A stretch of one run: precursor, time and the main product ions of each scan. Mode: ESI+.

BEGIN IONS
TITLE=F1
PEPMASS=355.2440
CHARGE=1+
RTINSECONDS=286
165.0758 6
195.0883 57
209.1242 4
223.0798 2
241.1469 100
247.1638 2
277.1666 13
285.1212 84
309.2011 5
323.2046 3
337.2899 4
END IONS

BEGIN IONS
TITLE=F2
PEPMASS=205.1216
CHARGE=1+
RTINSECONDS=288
95.0887 6
97.1258 3
109.1042 9
115.0294 2
129.1418 7
131.1509 2
133.0284 2
135.1327 19
137.1427 6
141.1227 4
149.0419 69
159.1131 14
161.1875 13
163.0910 36
170.1629 4
177.1819 34
187.1871 100
188.0328 12
END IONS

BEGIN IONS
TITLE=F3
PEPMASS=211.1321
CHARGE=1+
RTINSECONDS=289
109.1310 4
123.0782 3
137.1155 2
147.1206 40
149.1201 3
151.1039 12
153.1028 7
165.1407 12
169.1345 8
175.0959 16
193.1111 100
194.0809 2
END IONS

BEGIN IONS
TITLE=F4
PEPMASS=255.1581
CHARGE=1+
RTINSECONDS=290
109.1008 4
137.0958 4
139.0751 4
149.1321 4
151.1477 5
167.1425 3
175.1476 2
181.0840 2
191.1426 5
193.1582 6
195.1374 100
199.0961 2
237.1480 4
255.1568 13
END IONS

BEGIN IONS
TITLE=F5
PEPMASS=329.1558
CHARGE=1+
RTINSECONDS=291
95.0612 4
123.0236 14
137.0366 32
138.0589 5
175.0995 5
181.0731 20
183.0670 26
195.0670 20
197.0895 39
211.1413 4
237.1501 6
239.1685 6
250.9613 23
252.9555 44
255.1275 100
269.1765 9
311.2073 21
312.1912 6
END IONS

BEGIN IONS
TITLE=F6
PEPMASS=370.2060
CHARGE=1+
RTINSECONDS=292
89.0850 7
133.0751 8
177.0992 18
221.1227 6
265.1369 22
352.3575 8
353.2123 100
END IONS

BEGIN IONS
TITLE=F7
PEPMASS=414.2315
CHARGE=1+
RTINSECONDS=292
131.0701 5
133.0494 16
133.0856 100
177.0755 6
177.1117 20
221.1016 16
221.1380 4
265.1270 3
309.1545 2
351.2155 2
356.1575 2
367.2072 4
397.2049 9
END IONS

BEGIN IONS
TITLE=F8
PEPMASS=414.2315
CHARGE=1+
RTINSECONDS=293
89.0325 4
133.0476 16
177.0944 8
221.1430 18
265.1337 7
309.1575 17
353.1413 3
396.3712 8
397.2706 100
405.9366 2
END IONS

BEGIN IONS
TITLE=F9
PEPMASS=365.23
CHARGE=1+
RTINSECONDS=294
123.1232 9
179.1958 7
231.1873 6
237.1319 7
249.1661 15
291.2876 10
293.3528 6
295.2492 16
302.2877 6
305.2369 20
307.2242 19
320.2704 81
321.2403 6
329.3141 12
333.3676 7
335.3222 7
347.2780 100
348.2297 43
END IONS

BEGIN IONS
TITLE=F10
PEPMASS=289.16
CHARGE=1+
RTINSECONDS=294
149.1197 7
167.1439 6
195.0114 3
197.0811 5
201.2393 6
213.1562 4
215.2341 5
219.1241 5
229.2134 10
231.2267 6
233.1971 5
243.1651 11
247.2404 5
253.2088 10
254.1730 7
261.2875 10
271.2136 100
272.1341 35
END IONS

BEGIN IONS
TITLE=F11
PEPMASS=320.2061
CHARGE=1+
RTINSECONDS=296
99.1285 11
113.0566 25
123.1277 13
127.0717 11
139.0669 12
157.1897 6
167.1953 9
185.1695 31
227.1217 8
235.0964 14
245.1269 14
249.1783 8
267.2686 9
274.1321 4
284.1274 4
285.2364 50
302.2028 39
303.1526 100
END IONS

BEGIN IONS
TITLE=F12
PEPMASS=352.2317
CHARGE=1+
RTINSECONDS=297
97.0716 29
99.0459 19
101.0655 21
111.1117 23
113.0927 56
123.0074 24
131.0693 9
141.0728 9
171.1503 11
179.1086 8
231.0618 7
255.1931 17
278.2299 10
289.0296 100
307.1821 7
320.2870 8
334.2527 100
335.3627 44
END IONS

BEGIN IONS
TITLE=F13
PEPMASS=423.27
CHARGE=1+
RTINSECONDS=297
377.2621 23
378.2646 100
END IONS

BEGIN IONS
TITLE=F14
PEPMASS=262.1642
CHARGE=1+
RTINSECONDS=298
99.1057 13
113.1016 7
115.1336 6
127.1577 17
131.0425 6
137.1640 6
139.1287 13
140.1276 7
149.0426 11
185.1219 12
217.1068 57
226.1239 5
227.0879 45
230.2505 5
234.1868 10
235.2626 9
244.1915 45
245.1672 100
END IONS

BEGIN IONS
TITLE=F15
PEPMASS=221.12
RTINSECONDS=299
99.0609 100
123.1186 6
125.1627 5
133.1301 3
137.1306 3
147.1367 2
149.1817 4
151.1365 6
161.1744 10
163.1724 17
165.0417 48
175.2188 12
177.1809 4
179.1233 15
185.2338 2
193.1662 12
203.1436 72
END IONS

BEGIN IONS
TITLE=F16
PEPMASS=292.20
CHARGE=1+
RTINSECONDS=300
113.0391 8
115.0572 13
131.0546 16
143.1325 10
169.1261 13
209.1653 97
210.1961 37
218.2750 6
221.1408 29
222.1942 18
229.1717 9
233.1440 10
234.1717 11
247.2265 11
257.1920 13
264.2488 7
274.1547 86
275.1202 100
END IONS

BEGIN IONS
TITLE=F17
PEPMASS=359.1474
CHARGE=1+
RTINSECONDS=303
91.0537 80
105.0332 6
123.0410 4
137.0569 2
197.0789 2
275.1771 3
302.1854 100
303.1886 57
END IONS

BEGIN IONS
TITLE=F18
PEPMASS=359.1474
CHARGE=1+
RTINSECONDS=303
81.0771 4
91.0613 26
97.0755 12
105.1142 5
123.1116 5
127.0315 29
129.0621 4
145.0640 18
211.1288 4
219.1663 6
231.1615 7
249.0542 33
251.1130 100
267.0671 51
271.1703 10
302.2003 92
303.2235 78
341.1335 44
END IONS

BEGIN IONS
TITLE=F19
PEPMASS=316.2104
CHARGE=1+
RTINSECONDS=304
102.0908 26
115.0386 1
123.1164 7
128.1066 1
159.0647 1
176.0913 8
184.1693 2
216.1226 24
260.1485 1
316.2108 100
END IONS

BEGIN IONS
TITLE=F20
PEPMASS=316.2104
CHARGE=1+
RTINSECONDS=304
102.0726 89
123.0856 17
169.1586 4
176.1710 10
184.1005 19
195.1546 10
214.1732 10
216.1143 100
239.1988 4
253.1664 11
255.2468 9
260.2390 8
270.2847 6
271.2410 12
281.1639 17
284.2501 5
298.2348 23
299.1144 54
END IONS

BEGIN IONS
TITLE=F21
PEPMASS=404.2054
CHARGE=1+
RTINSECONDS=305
122.9953 4
137.0820 3
183.1656 3
197.1447 5
198.0988 4
211.1608 5
251.1880 4
255.1352 8
256.1406 9
271.1363 4
272.1902 4
330.1378 13
341.2212 15
359.0986 97
369.3299 5
376.2798 7
385.6866 10
387.1984 100
END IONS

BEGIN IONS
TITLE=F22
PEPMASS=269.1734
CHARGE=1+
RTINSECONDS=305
95.0850 33
109.1008 58
123.1165 53
135.0802 27
137.0958 24
139.0751 31
153.0907 45
163.1478 65
165.1635 100
167.0681 23
167.1062 21
181.0853 34
205.1584 44
209.1531 98
223.1687 20
233.1530 47
251.1637 55
269.1714 96
END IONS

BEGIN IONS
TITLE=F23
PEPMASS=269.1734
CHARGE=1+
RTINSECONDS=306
123.1273 5
137.1156 3
151.1718 3
163.2017 3
165.1414 4
167.1387 3
181.1509 7
189.2103 5
191.1574 3
195.2003 5
205.1915 13
207.1684 4
209.1846 12
223.1692 12
233.1642 30
237.1876 4
251.1858 100
252.2302 3
END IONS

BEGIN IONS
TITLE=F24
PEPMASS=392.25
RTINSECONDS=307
207.1123 3
290.1835 3
292.2013 3
307.1841 2
308.1957 100
374.2425 51
392.2528 52
END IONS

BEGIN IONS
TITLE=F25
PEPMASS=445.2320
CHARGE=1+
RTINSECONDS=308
123.0411 21
137.0569 20
139.0724 13
181.0831 65
183.0624 31
195.0987 100
197.0780 9
197.1142 10
237.1454 23
239.1246 41
253.1402 98
255.1192 17
297.1661 14
311.1821 33
313.1612 62
313.1971 14
371.2033 86
385.2528 14
END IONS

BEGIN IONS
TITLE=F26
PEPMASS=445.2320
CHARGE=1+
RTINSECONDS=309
123.0470 7
137.0319 15
181.1147 29
183.0603 10
195.1254 72
237.1308 13
239.1493 16
253.1563 66
255.2201 13
297.2471 8
311.1930 33
313.1811 46
327.2717 7
371.2031 100
385.2458 24
415.1581 13
427.2888 14
429.2047 9
END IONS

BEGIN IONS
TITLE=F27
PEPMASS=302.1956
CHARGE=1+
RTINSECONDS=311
218.1398 6
228.1186 5
239.1238 5
267.2045 8
275.2217 100
284.2171 6
285.1966 16
END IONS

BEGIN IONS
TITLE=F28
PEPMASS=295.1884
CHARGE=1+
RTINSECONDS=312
123.0913 18
137.1273 16
139.0794 6
149.1208 16
157.0461 12
159.1889 13
177.1174 14
179.0846 14
209.1673 7
219.1909 7
221.0965 25
222.0938 20
235.1620 12
237.1192 17
249.2240 10
259.1807 18
277.2049 100
278.1875 31
END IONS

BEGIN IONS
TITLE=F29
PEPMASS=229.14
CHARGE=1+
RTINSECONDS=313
96.0656 100
102.0700 5
109.1143 5
123.1546 5
141.1803 5
151.1784 6
155.0989 14
156.0705 61
169.1220 98
171.0674 6
173.0329 7
176.1837 9
183.1141 28
193.2397 20
194.2001 20
201.1622 7
211.0838 76
212.1534 31
END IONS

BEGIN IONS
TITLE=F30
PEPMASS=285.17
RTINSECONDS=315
123.1530 5
125.0677 4
167.1766 9
183.0848 7
197.1482 10
207.1303 4
211.2015 7
221.1278 10
223.1086 4
225.1646 9
227.2040 4
229.1010 6
239.1660 46
243.1039 4
249.2074 12
253.1965 5
267.1264 100
268.2208 10
END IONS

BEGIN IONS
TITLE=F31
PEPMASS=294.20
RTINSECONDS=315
115.0931 2
209.1743 4
210.2109 6
221.1318 65
234.1883 4
236.1712 2
238.1944 3
258.2943 3
276.2449 30
277.1447 100
294.2040 17
END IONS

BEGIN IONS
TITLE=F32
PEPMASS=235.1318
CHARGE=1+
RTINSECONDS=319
95.0486 16
113.0593 100
123.0800 11
135.0801 10
137.0957 7
147.0801 9
149.0594 30
161.0957 17
167.0699 18
175.1114 14
177.1269 10
179.0698 14
189.0904 13
189.1271 25
193.1219 7
202.1222 7
217.1218 43
235.1324 53
END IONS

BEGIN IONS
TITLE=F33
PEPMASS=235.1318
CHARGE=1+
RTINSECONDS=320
113.0443 77
123.0792 6
135.0981 5
137.1446 3
149.1339 4
159.1586 3
161.1490 6
165.1938 2
167.0515 36
175.1302 10
177.1478 10
179.1153 9
189.1400 13
191.1701 3
193.1282 9
199.2504 3
207.2415 4
217.1284 100
END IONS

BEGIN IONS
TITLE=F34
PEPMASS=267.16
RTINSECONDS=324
121.1555 9
123.1104 17
127.0883 7
139.1147 6
167.1186 6
169.1443 15
189.1430 4
193.0962 8
197.2190 6
203.2218 5
207.1085 8
209.1264 28
221.1830 12
225.2409 7
231.1483 16
235.1673 6
239.2670 4
249.1456 100
END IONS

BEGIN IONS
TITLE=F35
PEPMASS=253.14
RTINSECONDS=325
113.0915 5
115.0904 4
123.1135 12
125.1000 4
140.1518 4
175.1472 7
177.1264 5
179.1374 4
183.1561 9
189.1910 4
193.2252 8
195.1677 18
197.1394 4
207.1563 8
211.2327 6
217.1825 14
221.1599 8
235.2029 100
END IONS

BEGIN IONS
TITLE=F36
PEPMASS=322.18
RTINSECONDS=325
101.1106 8
181.1662 8
220.2062 15
221.2749 22
222.2675 7
238.2040 7
251.1949 62
252.2060 37
253.2001 6
264.1967 9
276.2805 8
277.2532 53
286.1281 15
287.1024 94
291.1603 7
292.2338 7
304.2119 100
305.2021 62
END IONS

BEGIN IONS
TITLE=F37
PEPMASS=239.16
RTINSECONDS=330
109.0878 5
113.0730 8
121.1079 6
123.0864 13
139.1839 7
155.1404 9
161.1338 6
163.0969 8
165.1087 5
169.1194 7
179.1527 23
181.1074 24
193.1259 11
197.2215 5
203.1313 21
207.1129 7
211.1578 10
221.0851 100
END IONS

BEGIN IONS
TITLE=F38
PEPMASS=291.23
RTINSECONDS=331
139.0724 8
149.0589 2
151.0723 8
209.1281 2
221.1505 100
291.2279 13
END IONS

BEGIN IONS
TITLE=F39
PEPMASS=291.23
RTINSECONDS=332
149.0552 3
163.1903 3
169.1020 3
179.2094 4
209.1926 6
215.1959 2
221.1978 100
222.1914 3
231.1392 3
233.1710 7
235.2310 13
245.2732 3
249.1711 3
255.2274 4
273.2090 26
274.2039 7
END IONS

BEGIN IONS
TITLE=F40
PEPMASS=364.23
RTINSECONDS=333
97.0957 10
99.0605 8
113.0998 15
123.1464 9
290.2011 9
295.2979 10
301.2244 10
303.1659 9
304.3653 8
308.1241 19
318.2354 7
319.1623 14
322.2384 9
328.2573 9
329.3098 10
332.2326 7
346.2551 100
347.2122 35
END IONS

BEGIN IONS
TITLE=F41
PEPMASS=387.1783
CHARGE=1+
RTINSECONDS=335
97.0190 4
105.0693 100
109.0430 2
119.0766 6
127.0474 15
137.0014 3
145.0838 5
197.1157 2
233.1628 5
245.1649 3
255.1510 5
263.0491 15
265.0744 9
281.0757 41
313.1748 5
327.2179 7
331.1469 50
369.1530 6
END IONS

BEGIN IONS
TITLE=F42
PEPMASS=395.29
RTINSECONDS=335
123.1176 2
140.1436 3
143.1183 2
279.1557 2
307.1489 3
309.1997 3
310.2023 6
311.2036 7
337.1997 3
350.2090 4
360.2971 2
377.2523 6
378.2646 100
END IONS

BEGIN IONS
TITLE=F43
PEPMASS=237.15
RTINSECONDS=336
119.0487 3
127.0723 9
137.0959 3
139.0724 40
149.0594 19
155.0672 10
163.1480 4
167.0672 100
177.1271 3
179.1062 5
179.1427 4
181.0491 10
193.0855 6
209.0803 33
209.1507 9
219.1375 24
219.1741 5
237.1462 30
END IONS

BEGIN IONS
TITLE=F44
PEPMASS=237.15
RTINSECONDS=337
109.1109 4
113.1022 3
115.1026 9
121.0976 8
123.1226 5
137.1101 3
139.1032 2
161.1657 3
167.0875 64
177.1798 9
179.1643 23
181.2334 4
191.1554 6
193.1572 6
195.1634 7
201.2406 6
209.1449 13
219.1898 100
END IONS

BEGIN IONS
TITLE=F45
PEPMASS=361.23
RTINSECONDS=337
91.0536 69
92.0568 33
148.8565 6
155.1975 5
155.8526 7
156.1342 5
209.7571 5
219.1032 6
255.1199 9
291.1878 9
304.1923 14
361.2279 100
END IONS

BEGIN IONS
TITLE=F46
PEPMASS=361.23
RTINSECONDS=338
127.0573 9
219.0960 10
250.1062 11
251.0975 16
252.1685 16
253.1528 27
260.2625 11
269.0727 35
301.2083 9
304.2819 11
305.2831 10
315.2800 18
316.3322 9
325.2310 15
326.2107 9
329.1961 9
343.2034 100
344.2553 37
END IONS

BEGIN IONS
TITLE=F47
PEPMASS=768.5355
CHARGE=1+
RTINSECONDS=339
293.3356 8
376.2509 16
377.2343 7
383.2379 8
392.3084 53
393.3436 100
394.6965 4
409.1295 4
587.0283 6
627.6826 4
634.3542 4
663.3323 5
710.3484 4
724.9288 4
732.5489 4
750.7253 19
751.5480 35
757.1108 5
END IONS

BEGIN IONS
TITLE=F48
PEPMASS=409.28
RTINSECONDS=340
123.0245 4
237.1677 5
277.2072 6
292.1886 8
293.2985 21
309.3275 7
333.2430 8
335.2433 6
336.2727 9
339.2464 6
349.2629 13
351.3286 9
363.2794 6
364.2807 5
373.2584 5
377.3865 5
391.3002 53
392.2780 100
END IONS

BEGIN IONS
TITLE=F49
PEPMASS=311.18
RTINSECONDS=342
123.0791 9
137.1449 4
179.1857 4
183.2090 4
185.2189 4
193.2135 4
195.1825 12
211.2281 4
223.1053 5
237.1249 11
251.1551 10
253.1617 10
255.0814 20
265.1523 9
275.2002 10
279.1372 7
293.1729 100
294.2141 5
END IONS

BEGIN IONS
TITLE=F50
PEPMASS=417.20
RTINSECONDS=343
123.0563 11
197.2263 12
213.2432 9
255.1665 20
269.2441 10
315.2305 12
327.2527 11
329.1886 67
343.2982 17
347.2080 17
357.3175 12
359.2858 20
371.3926 13
372.4261 21
381.3246 12
387.2861 17
399.2183 100
400.2470 36
END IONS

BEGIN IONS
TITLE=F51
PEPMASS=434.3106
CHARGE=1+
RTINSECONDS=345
101.0739 4
123.1424 7
155.1031 4
292.2043 4
350.3161 7
353.2624 3
371.3159 6
372.7029 3
376.2995 100
376.9335 6
388.3304 6
389.2006 29
399.1548 10
415.3841 5
416.3682 30
417.2609 24
425.3024 5
434.3075 7
END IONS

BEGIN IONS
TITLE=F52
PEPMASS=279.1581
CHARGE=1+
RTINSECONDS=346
148.9956 19
203.1801 3
205.0649 100
219.1614 2
221.2306 6
233.1098 2
243.1963 3
251.2128 2
261.1432 28
END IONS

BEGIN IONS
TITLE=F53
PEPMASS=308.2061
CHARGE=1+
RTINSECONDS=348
150.1696 2
180.1841 3
207.0792 100
208.1247 5
224.1563 47
225.1193 10
234.2842 3
248.1219 4
250.2388 5
252.2132 3
262.3273 3
263.2513 5
266.2703 3
272.2353 5
273.2970 5
280.1677 3
290.1967 53
291.1698 42
END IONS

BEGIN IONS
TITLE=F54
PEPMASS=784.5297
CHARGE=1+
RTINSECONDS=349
313.2911 8
393.3896 14
408.3669 8
409.3780 100
535.5024 6
599.5283 50
726.7562 8
733.2471 10
736.6725 7
737.9130 7
746.2425 16
748.6544 7
749.6140 25
752.5275 6
754.9730 26
766.3732 48
767.5106 62
775.6306 9
END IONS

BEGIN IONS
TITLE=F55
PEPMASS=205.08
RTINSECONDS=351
99.0449 2
111.0019 2
119.1509 2
121.1071 12
123.1454 7
131.0281 2
133.1273 3
135.1076 24
137.1630 8
145.1784 6
149.0283 63
161.1533 20
163.2024 39
175.1379 2
177.1266 45
187.1451 100
188.2151 7
END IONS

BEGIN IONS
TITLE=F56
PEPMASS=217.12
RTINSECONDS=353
133.1346 3
135.1236 4
147.1346 6
149.1695 17
155.0458 10
159.1808 14
161.1273 13
170.1679 3
171.2184 4
173.0894 18
175.1052 24
181.1945 4
182.1880 19
187.1259 3
189.1068 56
198.1734 8
199.2264 100
200.1738 50
END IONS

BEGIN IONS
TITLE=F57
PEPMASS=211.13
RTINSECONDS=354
109.1183 7
111.1102 3
137.0980 6
141.0897 4
147.1544 22
151.1070 12
153.1449 6
155.1825 3
165.1812 25
169.2120 7
175.2144 12
183.2240 2
193.1458 100
194.1790 6
END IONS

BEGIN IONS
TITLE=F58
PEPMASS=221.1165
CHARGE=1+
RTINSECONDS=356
99.0436 32
137.0594 4
139.0726 3
147.0803 1
149.0594 5
151.0728 3
161.0959 1
161.1320 1
163.1113 3
165.0542 28
175.0750 2
175.1113 4
179.1062 18
193.0856 5
193.1219 6
203.1062 12
203.1426 1
221.1169 100
END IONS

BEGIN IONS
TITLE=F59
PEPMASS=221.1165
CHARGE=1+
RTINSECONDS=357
99.0494 100
137.0898 3
149.0807 8
151.0259 3
161.1037 6
163.1461 11
165.0698 71
177.1796 3
179.1165 13
193.1346 9
203.1315 71
END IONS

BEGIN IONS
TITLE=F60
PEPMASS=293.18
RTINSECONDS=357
101.0735 33
149.0473 4
165.0930 4
193.1263 5
209.1218 46
210.1087 14
217.1107 10
219.2292 4
233.2407 11
235.1400 12
237.0826 5
239.1671 5
247.2664 9
251.1652 4
257.1908 18
274.2415 5
275.1743 77
293.1785 100
END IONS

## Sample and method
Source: Homo sapiens
Mass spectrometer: LTQ Orbitrap Velos
Material: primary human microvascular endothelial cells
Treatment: icMERS-CoV infection
Extract: MPLEx chloroform phase (lipids)
Time: 12 h
Method: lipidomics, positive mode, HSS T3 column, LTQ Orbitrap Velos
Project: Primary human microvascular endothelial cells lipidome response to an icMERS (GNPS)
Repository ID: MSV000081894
